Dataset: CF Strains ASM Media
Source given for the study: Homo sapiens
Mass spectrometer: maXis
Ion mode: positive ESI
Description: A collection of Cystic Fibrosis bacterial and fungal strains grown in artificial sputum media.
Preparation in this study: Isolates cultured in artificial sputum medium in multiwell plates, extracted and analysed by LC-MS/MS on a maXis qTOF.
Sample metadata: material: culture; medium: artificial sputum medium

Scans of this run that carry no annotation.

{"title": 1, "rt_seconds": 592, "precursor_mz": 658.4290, "peaks": {"115.076": 13,"203.074": 14,"206.133": 14,"230.188": 15,"246.155": 20,"267.088": 16,"267.132": 13,"292.150": 16,"374.154": 13,"465.329": 25,"598.411": 15,"599.439": 27,"600.441": 24,"658.431": 100}}

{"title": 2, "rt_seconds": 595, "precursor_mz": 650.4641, "peaks": {"157.129": 26,"252.266": 18,"260.165": 79,"264.271": 21,"281.135": 25,"312.327": 34,"329.309": 18,"334.172": 19,"382.218": 19,"538.341": 32,"539.343": 20,"647.415": 38,"648.419": 47,"650.460": 100}}

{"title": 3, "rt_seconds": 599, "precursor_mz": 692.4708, "peaks": {"211.062": 17,"340.215": 13,"340.953": 8,"387.224": 14,"498.340": 14,"520.330": 13,"551.495": 9,"610.466": 23,"632.451": 48,"633.455": 18,"634.444": 9,"689.517": 18,"690.519": 19,"692.473": 100}}

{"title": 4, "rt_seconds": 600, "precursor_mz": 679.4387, "peaks": {"193.086": 19,"221.083": 24,"239.093": 28,"381.271": 25,"423.288": 18,"465.334": 11,"477.320": 49,"504.267": 13,"577.454": 12,"617.402": 14,"637.484": 12,"676.455": 10,"677.423": 35,"679.438": 100}}

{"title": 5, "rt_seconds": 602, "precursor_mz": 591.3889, "peaks": {"149.059": 16,"193.051": 22,"211.063": 24,"213.081": 12,"229.074": 23,"266.253": 11,"307.115": 13,"310.310": 31,"311.312": 24,"327.335": 19,"419.236": 11,"479.262": 22,"480.272": 19,"591.388": 100}}

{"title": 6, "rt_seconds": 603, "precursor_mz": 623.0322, "peaks": {"200.124": 10,"264.269": 63,"281.141": 14,"282.288": 11,"325.783": 10,"505.562": 11,"540.006": 10,"604.604": 22,"605.611": 23,"619.388": 22,"620.379": 18,"620.462": 29,"621.414": 11,"623.030": 100}}

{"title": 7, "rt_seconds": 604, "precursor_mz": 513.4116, "peaks": {"110.071": 3,"119.102": 3,"188.076": 3,"249.154": 3,"269.173": 3,"283.269": 4,"288.209": 3,"298.264": 3,"320.822": 3,"371.210": 3,"426.823": 3,"457.282": 4,"511.515": 3,"513.413": 100}}

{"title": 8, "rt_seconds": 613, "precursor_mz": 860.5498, "peaks": {"248.123": 9,"360.181": 15,"415.177": 9,"471.246": 15,"527.294": 9,"676.634": 11,"740.518": 10,"758.742": 10,"782.553": 9,"800.536": 11,"856.578": 16,"857.586": 14,"858.544": 42,"860.552": 100}}

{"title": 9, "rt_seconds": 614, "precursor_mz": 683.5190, "peaks": {"244.130": 23,"251.091": 20,"262.144": 21,"269.105": 22,"272.128": 12,"280.155": 12,"288.128": 21,"290.138": 38,"308.152": 100,"309.151": 40,"382.222": 19,"514.314": 13,"574.332": 19,"628.454": 12}}

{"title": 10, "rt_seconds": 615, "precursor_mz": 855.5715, "peaks": {"120.967": 22,"221.046": 21,"305.977": 23,"326.171": 22,"378.193": 30,"388.242": 32,"415.222": 64,"421.256": 22,"433.255": 24,"490.289": 23,"494.285": 28,"508.316": 21,"853.577": 33,"855.567": 100}}

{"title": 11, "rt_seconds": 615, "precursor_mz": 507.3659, "peaks": {"85.103": 12,"133.081": 11,"173.083": 12,"174.133": 10,"199.097": 11,"252.270": 11,"280.270": 17,"283.173": 10,"395.238": 17,"443.288": 13,"485.413": 10,"504.305": 13,"505.349": 13,"507.366": 100}}

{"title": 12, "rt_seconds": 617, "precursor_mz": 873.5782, "peaks": {"82.952": 14,"184.076": 24,"184.117": 16,"295.094": 17,"406.275": 14,"508.301": 17,"689.642": 21,"690.653": 21,"691.683": 15,"813.553": 49,"814.550": 18,"815.584": 14,"871.612": 17,"873.579": 100}}

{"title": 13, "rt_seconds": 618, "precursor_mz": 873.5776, "peaks": {"184.071": 11,"229.137": 10,"363.194": 12,"507.301": 14,"689.630": 11,"689.668": 10,"791.577": 11,"813.553": 23,"814.559": 13,"815.617": 13,"869.585": 15,"869.707": 10,"870.584": 12,"873.577": 100}}

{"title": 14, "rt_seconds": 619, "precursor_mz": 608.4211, "peaks": {"135.079": 19,"153.093": 28,"179.070": 21,"210.078": 19,"225.077": 51,"227.089": 29,"493.287": 24,"495.292": 32,"545.379": 33,"546.381": 22,"547.403": 23,"605.406": 100,"606.404": 86,"608.417": 73}}

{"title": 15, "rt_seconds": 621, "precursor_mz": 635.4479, "peaks": {"87.046": 6,"137.071": 6,"261.159": 6,"264.270": 18,"265.271": 6,"385.309": 5,"419.263": 7,"505.315": 9,"521.306": 14,"521.536": 6,"522.315": 6,"523.322": 9,"633.435": 43,"635.447": 100}}

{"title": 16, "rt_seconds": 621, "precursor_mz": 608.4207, "peaks": {"221.050": 42,"225.075": 31,"227.091": 26,"239.055": 29,"281.145": 33,"321.135": 22,"341.357": 23,"367.370": 26,"493.280": 30,"495.293": 57,"496.296": 24,"605.403": 64,"606.410": 33,"608.422": 100}}

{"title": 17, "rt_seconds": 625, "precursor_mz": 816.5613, "peaks": {"184.074": 100,"252.275": 17,"264.269": 39,"265.277": 23,"362.156": 16,"396.376": 13,"538.373": 17,"604.596": 20,"616.608": 24,"634.623": 23,"756.527": 24,"796.671": 15,"814.541": 22,"816.560": 66}}

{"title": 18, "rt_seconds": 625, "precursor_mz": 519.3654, "peaks": {"139.108": 13,"197.149": 13,"222.156": 13,"296.130": 12,"307.109": 52,"363.175": 39,"364.175": 13,"407.241": 66,"408.248": 25,"409.266": 16,"516.365": 16,"516.465": 14,"517.380": 13,"519.365": 100}}

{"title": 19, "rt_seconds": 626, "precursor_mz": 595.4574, "peaks": {"190.123": 47,"192.142": 24,"262.108": 25,"264.123": 71,"282.132": 22,"309.325": 26,"310.314": 38,"311.316": 20,"323.269": 29,"327.338": 45,"341.283": 28,"406.193": 47,"593.427": 24,"595.453": 100}}

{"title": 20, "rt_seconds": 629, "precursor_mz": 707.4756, "peaks": {"184.075": 69,"260.160": 14,"265.113": 13,"270.098": 13,"290.142": 20,"360.213": 10,"445.273": 10,"563.505": 15,"594.356": 10,"646.465": 39,"647.459": 12,"648.469": 10,"705.454": 16,"707.473": 100}}

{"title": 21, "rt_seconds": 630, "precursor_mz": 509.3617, "peaks": {"88.074": 16,"116.065": 16,"132.104": 21,"184.889": 15,"191.106": 16,"248.136": 15,"282.277": 23,"288.196": 18,"313.329": 14,"371.080": 21,"397.238": 53,"448.408": 14,"471.780": 15,"509.361": 100}}

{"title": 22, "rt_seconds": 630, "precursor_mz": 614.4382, "peaks": {"124.076": 9,"157.126": 18,"175.133": 9,"227.207": 10,"239.085": 13,"240.204": 12,"241.075": 11,"241.925": 10,"309.079": 9,"324.228": 8,"369.198": 9,"502.314": 22,"503.331": 11,"614.439": 100}}

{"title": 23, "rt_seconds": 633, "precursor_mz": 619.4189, "peaks": {"264.271": 14,"282.284": 16,"413.986": 14,"415.974": 17,"455.978": 17,"475.993": 18,"477.995": 15,"507.289": 18,"540.010": 38,"540.080": 15,"558.005": 17,"579.356": 15,"617.905": 20,"619.422": 100}}

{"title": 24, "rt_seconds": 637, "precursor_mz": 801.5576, "peaks": {"102.128": 15,"153.864": 15,"157.051": 16,"164.002": 15,"184.074": 45,"260.169": 21,"261.168": 28,"293.167": 21,"367.181": 16,"416.175": 17,"659.547": 15,"717.522": 15,"742.552": 23,"801.556": 100}}

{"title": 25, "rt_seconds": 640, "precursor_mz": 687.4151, "peaks": {"96.950": 11,"149.023": 11,"263.139": 11,"311.316": 12,"337.235": 11,"358.228": 11,"411.260": 11,"520.376": 11,"549.488": 40,"550.501": 29,"575.364": 11,"617.513": 15,"683.446": 11,"687.416": 100}}

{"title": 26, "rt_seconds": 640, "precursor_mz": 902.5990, "peaks": {"97.068": 11,"175.132": 10,"252.170": 10,"261.179": 10,"311.120": 10,"397.172": 10,"432.208": 11,"466.210": 11,"522.259": 10,"550.478": 10,"645.453": 10,"738.542": 16,"874.696": 10,"902.600": 100}}

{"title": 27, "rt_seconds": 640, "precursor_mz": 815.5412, "peaks": {"87.046": 53,"115.076": 56,"184.076": 43,"200.123": 44,"203.129": 65,"229.141": 64,"287.186": 41,"316.202": 45,"319.213": 60,"617.516": 37,"649.414": 39,"813.065": 46,"813.563": 62,"815.536": 100}}

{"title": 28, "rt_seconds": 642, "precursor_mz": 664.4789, "peaks": {"260.129": 15,"264.270": 22,"324.147": 12,"380.208": 12,"381.207": 13,"440.229": 20,"492.332": 15,"508.370": 17,"552.353": 61,"553.355": 15,"622.473": 13,"661.466": 14,"662.497": 18,"664.480": 100}}

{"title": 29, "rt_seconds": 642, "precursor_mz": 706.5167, "peaks": {"184.076": 100,"185.076": 8,"239.889": 9,"438.281": 13,"446.272": 9,"534.348": 10,"550.406": 15,"563.503": 9,"564.509": 9,"594.401": 24,"645.464": 14,"647.471": 14,"665.442": 9,"706.522": 33}}

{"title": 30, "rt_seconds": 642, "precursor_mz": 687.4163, "peaks": {"95.084": 15,"109.101": 13,"133.086": 13,"158.129": 14,"205.181": 17,"243.089": 13,"374.296": 13,"414.673": 13,"426.343": 15,"549.486": 40,"550.499": 27,"617.498": 26,"624.481": 14,"687.414": 100}}
